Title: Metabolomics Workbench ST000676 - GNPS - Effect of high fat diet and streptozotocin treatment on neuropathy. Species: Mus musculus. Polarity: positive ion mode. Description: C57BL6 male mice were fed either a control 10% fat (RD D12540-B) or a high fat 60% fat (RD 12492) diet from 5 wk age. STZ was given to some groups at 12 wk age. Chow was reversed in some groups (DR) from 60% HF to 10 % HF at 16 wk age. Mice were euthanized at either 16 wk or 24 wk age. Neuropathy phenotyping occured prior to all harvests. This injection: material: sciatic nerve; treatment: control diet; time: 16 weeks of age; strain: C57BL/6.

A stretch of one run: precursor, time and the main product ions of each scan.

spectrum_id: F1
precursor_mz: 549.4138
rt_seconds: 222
moz: [89.061, 133.089, 177.113, 204.980, 317.109, 335.112, 377.106, 377.147, 489.250, 532.263, 532.279, 540.902, 547.325, 549.418]
rel: [2, 4, 5, 7, 10, 3, 2, 4, 35, 9, 5, 27, 2, 100]

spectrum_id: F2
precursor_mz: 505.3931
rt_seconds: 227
moz: [57.073, 59.063, 89.061, 124.076, 133.081, 175.097, 177.113, 221.135, 370.736, 392.287, 496.876, 497.381, 503.318, 503.795]
rel: [6, 10, 9, 4, 21, 5, 10, 4, 8, 7, 100, 15, 6, 8]

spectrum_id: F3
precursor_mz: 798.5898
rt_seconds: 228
moz: [149.023, 167.034, 261.148, 279.158, 391.283, 408.307, 798.580]
rel: [15, 5, 3, 7, 100, 3, 24]

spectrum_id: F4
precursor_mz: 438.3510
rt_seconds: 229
moz: [149.022, 150.027, 151.030, 262.043, 285.163, 337.239, 378.128, 385.339, 392.290, 393.289, 397.292, 403.356, 421.366, 438.351]
rel: [11, 8, 5, 3, 4, 4, 18, 4, 5, 23, 25, 28, 18, 100]

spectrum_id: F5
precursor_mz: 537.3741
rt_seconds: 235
moz: [88.110, 147.058, 147.074, 239.231, 281.051, 282.057, 372.939, 385.293, 396.363, 403.302, 477.387, 501.920, 519.354, 537.382]
rel: [2, 2, 1, 9, 6, 5, 3, 43, 2, 39, 2, 2, 9, 100]

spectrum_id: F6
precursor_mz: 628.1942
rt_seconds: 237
moz: [207.032, 223.062, 241.072, 266.999, 281.050, 297.081, 341.017, 355.068, 371.100, 429.089, 445.121, 593.156, 611.172, 628.195]
rel: [4, 20, 3, 13, 14, 7, 16, 76, 100, 13, 27, 9, 6, 77]

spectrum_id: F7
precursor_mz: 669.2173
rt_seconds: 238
moz: [59.062, 219.174, 279.089, 279.105, 301.146, 413.266, 596.390, 606.900, 606.987, 609.316, 625.064, 625.097, 652.367, 669.225]
rel: [13, 7, 3, 1, 1, 5, 1, 1, 1, 1, 2, 2, 1, 100]

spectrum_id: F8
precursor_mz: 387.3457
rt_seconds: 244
moz: [59.061, 85.064, 95.087, 215.034, 215.139, 301.144, 326.986, 327.074, 339.320, 346.309, 351.294, 369.257, 369.340, 370.334]
rel: [6, 18, 5, 5, 11, 14, 7, 28, 6, 8, 4, 6, 100, 6]

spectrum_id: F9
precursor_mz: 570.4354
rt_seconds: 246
moz: [88.111, 133.065, 177.092, 371.211, 428.971, 535.411, 552.236, 552.465, 570.437]
rel: [1, 6, 40, 9, 1, 3, 1, 2, 100]

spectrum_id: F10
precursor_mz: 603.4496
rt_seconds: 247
moz: [59.062, 325.159, 338.302, 415.337, 473.373, 527.391, 527.440, 543.343, 543.361, 544.345, 544.364, 545.388, 545.402, 603.446]
rel: [5, 1, 2, 12, 3, 3, 1, 2, 1, 1, 3, 3, 5, 100]

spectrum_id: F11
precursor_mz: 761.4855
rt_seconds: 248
moz: [179.106, 184.072, 219.174, 688.397, 744.458, 761.485]
rel: [3, 2, 69, 3, 11, 100]

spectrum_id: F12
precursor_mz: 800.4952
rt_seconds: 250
moz: [149.023, 150.026, 167.036, 168.042, 279.159, 280.162, 391.284, 392.288, 393.288, 409.318, 414.272, 685.600, 782.554, 800.506]
rel: [8, 3, 2, 3, 4, 3, 20, 26, 18, 3, 3, 5, 7, 100]

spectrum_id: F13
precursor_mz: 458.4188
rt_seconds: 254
moz: [88.112, 173.044, 315.180, 346.935, 398.281, 398.303, 398.335, 416.352, 423.233, 423.308, 423.376, 441.325, 441.373, 458.417]
rel: [70, 3, 7, 7, 5, 8, 12, 4, 4, 5, 9, 14, 8, 100]

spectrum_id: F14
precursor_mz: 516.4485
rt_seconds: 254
moz: [160.077, 177.103, 454.370, 456.250, 471.397, 516.451]
rel: [29, 4, 12, 3, 100, 23]

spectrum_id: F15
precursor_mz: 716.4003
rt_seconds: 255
moz: [119.087, 133.066, 285.169, 309.247, 414.252, 431.219, 563.300, 565.299, 601.526, 699.340, 699.380, 699.510, 699.547, 716.393]
rel: [19, 5, 5, 7, 15, 19, 14, 72, 54, 5, 100, 16, 16, 97]

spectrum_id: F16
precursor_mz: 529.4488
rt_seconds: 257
moz: [59.063, 88.109, 139.123, 174.150, 323.153, 409.217, 469.249, 469.282, 469.384, 487.399, 494.397, 511.180, 512.427, 529.448]
rel: [11, 1, 2, 1, 1, 2, 2, 1, 2, 1, 2, 1, 1, 100]

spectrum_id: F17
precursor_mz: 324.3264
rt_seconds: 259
moz: [86.097, 149.023, 205.087, 279.092, 279.159, 324.325]
rel: [2, 46, 18, 2, 37, 100]

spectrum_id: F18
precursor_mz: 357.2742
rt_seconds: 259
moz: [59.064, 62.062, 190.951, 214.959, 223.162, 256.972, 312.316, 312.328, 339.345, 340.218, 340.333, 340.356, 340.382, 357.271]
rel: [8, 9, 6, 7, 11, 9, 8, 20, 15, 15, 54, 18, 7, 100]

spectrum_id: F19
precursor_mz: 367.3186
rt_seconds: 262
moz: [88.112, 89.116, 280.095, 322.312, 367.318]
rel: [100, 33, 4, 10, 96]

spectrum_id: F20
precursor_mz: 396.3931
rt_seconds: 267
moz: [59.063, 88.113, 118.087, 118.124, 295.186, 329.288, 351.341, 351.359, 354.287, 361.312, 378.373, 379.319, 379.347, 396.394]
rel: [63, 2, 2, 7, 5, 4, 5, 4, 5, 4, 3, 7, 8, 100]

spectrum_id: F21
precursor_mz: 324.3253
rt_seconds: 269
moz: [86.098, 121.025, 149.022, 205.085, 279.092, 279.158, 324.324]
rel: [2, 1, 27, 12, 2, 25, 100]

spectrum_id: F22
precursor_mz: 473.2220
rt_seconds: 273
moz: [147.020, 165.031, 229.001, 305.035, 361.094, 417.158, 473.221]
rel: [9, 4, 4, 4, 10, 100, 54]

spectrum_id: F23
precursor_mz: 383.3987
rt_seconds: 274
moz: [157.102, 301.142, 309.318, 338.342, 365.312, 366.335, 383.393]
rel: [3, 100, 10, 6, 5, 7, 68]

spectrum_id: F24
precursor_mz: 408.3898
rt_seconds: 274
moz: [71.086, 113.133, 149.023, 167.033, 261.148, 279.158, 391.282, 408.385]
rel: [4, 4, 100, 20, 4, 14, 83, 11]

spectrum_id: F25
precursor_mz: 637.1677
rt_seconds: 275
moz: [164.951, 328.971, 417.083, 479.070, 581.105, 581.220, 620.285, 620.489, 621.294, 637.173]
rel: [2, 4, 2, 4, 66, 3, 5, 3, 6, 100]

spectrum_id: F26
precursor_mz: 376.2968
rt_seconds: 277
moz: [179.180, 215.183, 256.962, 267.265, 285.288, 315.993, 341.190, 341.229, 341.263, 341.304, 358.354, 359.229, 359.316, 376.297]
rel: [2, 3, 11, 6, 2, 5, 5, 5, 6, 52, 3, 4, 60, 100]

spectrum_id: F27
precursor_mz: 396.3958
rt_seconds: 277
moz: [59.062, 338.339, 351.334, 379.317, 396.394]
rel: [100, 15, 3, 4, 84]

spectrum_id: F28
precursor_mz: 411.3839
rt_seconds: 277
moz: [57.074, 67.056, 81.070, 109.101, 127.112, 137.132, 267.262, 337.334, 351.250, 393.367, 394.390, 411.379]
rel: [2, 4, 1, 30, 7, 1, 2, 2, 1, 12, 2, 100]

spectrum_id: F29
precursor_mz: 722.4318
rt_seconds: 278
moz: [101.107, 102.128, 509.183, 565.246, 621.309, 722.425]
rel: [1, 22, 2, 2, 36, 100]

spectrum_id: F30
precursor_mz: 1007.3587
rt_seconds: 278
moz: [479.077, 892.394, 895.228, 951.290, 1004.111, 1007.354]
rel: [2, 1, 25, 17, 1, 100]
